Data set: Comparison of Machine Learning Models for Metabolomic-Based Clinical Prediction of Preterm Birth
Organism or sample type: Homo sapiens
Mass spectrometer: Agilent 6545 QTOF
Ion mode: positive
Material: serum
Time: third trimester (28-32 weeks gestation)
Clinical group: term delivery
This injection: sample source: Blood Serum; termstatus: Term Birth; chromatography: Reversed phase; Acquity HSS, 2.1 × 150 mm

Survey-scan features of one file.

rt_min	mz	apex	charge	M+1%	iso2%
8.70	373.152	9.8e2	-	-	-
8.70	568.876	6.7e2	-	-	-
8.70	125.095	6.2e2	-	-	-
8.70	257.175	4.0e3	1	12	-
8.70	271.190	2.7e3	1	15	-
8.70	334.258	8.2e2	-	-	-
8.70	444.796	7.5e2	-	-	-
8.71	422.783	7.4e2	-	-	-
8.71	200.106	2.4e3	2	26	-
8.71	425.261	2.1e3	-	-	-
8.71	743.489	6.8e2	-	-	-
8.72	399.213	9.0e2	-	-	-
8.72	445.209	6.8e2	-	-	-
8.72	475.286	8.1e2	-	-	-
8.73	524.850	7.3e2	-	-	-
8.74	546.863	8.1e2	-	-	-
8.74	635.397	7.2e2	-	-	-
8.74	179.107	6.8e2	-	-	-
8.74	363.177	3.7e3	1	16	-
8.74	664.423	2.4e3	-	-	-
8.74	235.166	1.3e3	-	-	-
8.74	304.299	9.6e2	-	-	-
8.74	324.216	6.9e2	-	-	-
8.75	527.329	2.3e3	2	55	-
8.75	665.440	1.8e3	1	32	-
8.75	195.583	1.6e3	2	22	-
8.75	400.770	7.3e2	2	51	-
8.75	502.837	6.8e2	2	61	-
8.76	403.248	2.3e3	-	-	-
8.76	783.505	8.7e2	-	-	-
8.76	128.951	8.2e2	-	-	-
8.77	505.817	1.2e3	2	36	-
8.77	381.234	2.0e3	-	-	-
8.77	709.469	9.9e2	1	33	-
8.77	403.749	9.7e2	2	36	-
8.77	623.423	7.5e2	-	-	-
8.79	616.461	1.3e3	-	-	-
8.80	237.146	4.2e3	1	13	-
8.80	329.229	2.8e3	1	18	-
8.80	494.321	6.0e2	2	50	-
8.80	221.116	5.7e2	-	-	-
8.80	386.252	2.1e3	-	-	-
8.80	739.479	1.7e3	1	34	-
8.80	407.182	1.5e3	1	24	-
8.80	313.164	1.4e3	-	-	-
8.80	295.153	1.2e3	-	-	-
8.80	381.736	8.9e2	-	-	-
8.80	481.290	6.4e2	-	-	-
8.81	351.215	1.3e3	-	-	-
8.81	468.307	1.1e3	-	-	-
8.81	369.226	6.8e2	-	-	-
8.82	398.241	6.2e2	-	-	-
8.82	426.299	5.9e2	-	-	-
8.82	357.202	1.4e3	1	23	-
8.82	347.218	8.9e2	-	-	-
8.82	283.130	6.3e2	-	-	-
8.83	453.245	2.3e3	1	20	-
8.83	163.586	2.2e3	-	-	-
8.83	431.261	1.2e3	-	-	-
8.83	331.141	9.2e2	-	-	-
8.83	359.221	7.8e2	-	-	-
8.84	777.393	1.8e3	1	30	-
8.84	696.457	1.1e3	-	-	-
8.84	269.172	6.9e2	-	-	-
8.84	279.155	5.7e2	-	-	-
8.85	319.188	1.3e3	-	-	-
8.85	415.210	1.0e3	-	-	-
8.85	483.804	9.5e2	-	-	-
8.85	404.218	7.2e2	1	40	-
8.85	254.100	6.4e2	-	-	-
8.85	233.587	1.4e3	2	31	-
8.85	823.364	8.0e2	1	37	-
8.85	795.358	6.7e2	-	-	-
8.85	690.498	6.5e2	-	-	-
8.86	695.454	3.4e3	-	-	-
8.86	181.076	9.4e2	-	-	-
8.86	425.147	6.2e2	-	-	-
8.86	480.824	6.0e2	2	50	-
8.86	299.221	5.7e2	-	-	-
8.86	194.118	4.6e3	1	10	-
8.86	160.562	1.0e3	-	-	-
8.87	483.302	1.9e3	-	-	-
8.88	461.289	1.6e3	1	17	-
8.89	646.472	9.9e2	1	33	-
8.90	666.916	5.8e2	-	-	-
8.91	461.791	7.4e2	-	-	-
8.91	267.192	7.4e2	-	-	-
8.91	449.213	6.7e2	-	-	-
8.91	274.180	1.0e3	-	-	-
8.91	564.347	7.4e2	-	-	-
8.91	78.998	7.1e2	-	-	-
8.92	363.177	2.7e3	1	16	-
8.92	296.161	2.6e3	1	28	-
8.92	267.156	1.3e3	-	-	-
8.92	644.401	1.0e3	-	-	-
8.92	325.162	8.7e2	-	-	-
8.92	666.415	8.3e2	-	-	-
8.92	409.216	7.0e2	-	-	-
8.92	375.213	5.8e2	-	-	-
8.92	247.167	2.8e3	1	19	-
8.92	251.198	1.7e3	1	17	-
8.93	323.146	1.0e3	-	-	-
8.93	533.328	7.4e2	-	-	-
8.93	411.202	2.2e3	1	25	-
8.93	289.138	2.2e3	-	-	-
8.93	285.107	2.1e3	-	-	-
8.93	276.195	1.7e3	1	21	-
8.93	102.970	1.4e3	-	-	-
8.93	380.255	1.1e3	1	30	-
8.93	501.176	9.1e2	-	-	-
8.93	483.255	8.4e2	-	-	-
8.94	569.328	2.7e3	1	24	-
8.94	226.951	2.1e3	-	-	-
8.94	285.146	1.5e3	-	-	-
8.94	90.976	1.2e3	-	-	-
8.94	203.102	8.0e2	-	-	-
8.94	355.213	7.2e2	-	-	-
8.94	313.234	7.1e2	-	-	-
8.95	271.086	3.2e3	-	-	-
8.95	602.446	1.3e3	-	-	-
8.95	281.208	1.3e3	-	-	-
8.95	215.095	1.2e3	-	-	-
8.95	297.110	1.0e3	-	-	-
8.95	243.090	8.3e2	-	-	-
8.95	238.111	6.6e2	-	-	-
8.95	405.224	6.6e2	-	-	-
8.95	341.156	6.2e2	-	-	-
8.95	519.252	6.1e2	-	-	-
8.95	353.193	2.5e3	-	-	-
8.95	278.208	1.5e3	-	-	-
8.95	357.203	1.3e3	1	21	-
8.96	241.177	3.2e3	1	11	-
8.96	447.196	2.4e3	1	20	-
8.96	84.959	1.9e3	-	-	-
8.96	333.166	7.5e2	-	-	-
8.96	420.259	1.7e3	1	25	-
8.96	465.245	7.4e2	-	-	-
8.96	542.835	6.0e2	-	-	-
8.97	520.321	1.5e3	-	-	-
8.97	644.903	7.4e2	-	-	-
8.97	319.152	6.9e2	-	-	-
8.97	249.183	6.0e2	-	-	-
8.97	622.890	7.9e2	-	-	-
8.98	209.189	1.8e3	-	-	-
8.98	395.230	1.2e3	1	26	-
8.98	542.332	1.1e3	-	-	-
8.98	125.986	1.1e3	-	-	-
8.98	439.276	1.2e3	2	47	-
8.98	520.822	8.2e2	-	-	-
8.99	119.086	1.9e3	-	-	-
8.99	622.388	1.4e3	-	-	-
8.99	281.137	7.8e2	-	-	-
8.99	135.080	6.9e2	-	-	-
9.00	514.315	1.3e3	-	-	-
9.00	227.083	1.2e3	2	31	-
9.00	261.145	7.6e2	-	-	-
9.00	846.440	7.4e2	1	64	-
9.00	354.200	7.4e2	-	-	-
9.00	494.252	2.0e3	1	37	-
9.00	234.148	1.6e3	-	-	-
9.00	461.280	1.4e3	1	26	-
9.00	517.843	7.6e2	-	-	-
9.00	247.596	5.6e2	-	-	-
9.01	498.809	1.0e3	-	-	-
9.02	490.289	3.2e3	1	28	-
9.02	253.631	1.6e3	2	29	-
9.02	339.153	7.7e2	-	-	-
9.02	285.203	6.3e2	-	-	-
9.02	295.189	3.9e3	1	17	-
9.02	187.586	1.8e3	2	21	-
9.02	558.419	1.6e3	-	-	-
9.02	600.376	1.5e3	1	28	-
9.03	569.328	3.0e3	1	26	-
9.03	255.193	7.9e2	-	-	-
9.04	186.185	8.3e2	-	-	-
9.04	298.177	7.8e2	-	-	-
9.04	477.297	6.5e2	-	-	-
9.04	297.240	6.1e2	-	-	-
9.04	498.308	2.2e3	-	-	-
9.04	271.130	6.5e2	-	-	-
9.04	529.336	6.1e2	-	-	-
9.05	176.143	1.4e3	-	-	-
9.06	495.830	1.0e3	-	-	-
9.06	239.162	9.0e2	-	-	-
9.06	620.407	6.5e2	-	-	-
9.06	515.316	5.8e2	-	-	-
9.07	600.877	9.8e2	-	-	-
9.07	452.305	6.6e2	-	-	-
9.07	476.797	1.5e3	-	-	-
9.08	578.864	9.0e2	-	-	-
9.08	121.089	7.4e2	-	-	-
9.08	122.096	1.0e3	-	-	-
9.09	619.401	1.8e3	-	-	-
9.09	473.817	1.2e3	-	-	-
9.11	547.344	3.4e3	1	23	-
9.11	476.295	3.4e3	-	-	-
9.11	275.161	1.0e3	-	-	-
9.11	417.263	9.3e2	-	-	-
9.11	474.318	6.9e2	-	-	-
9.11	454.282	4.3e3	-	-	-
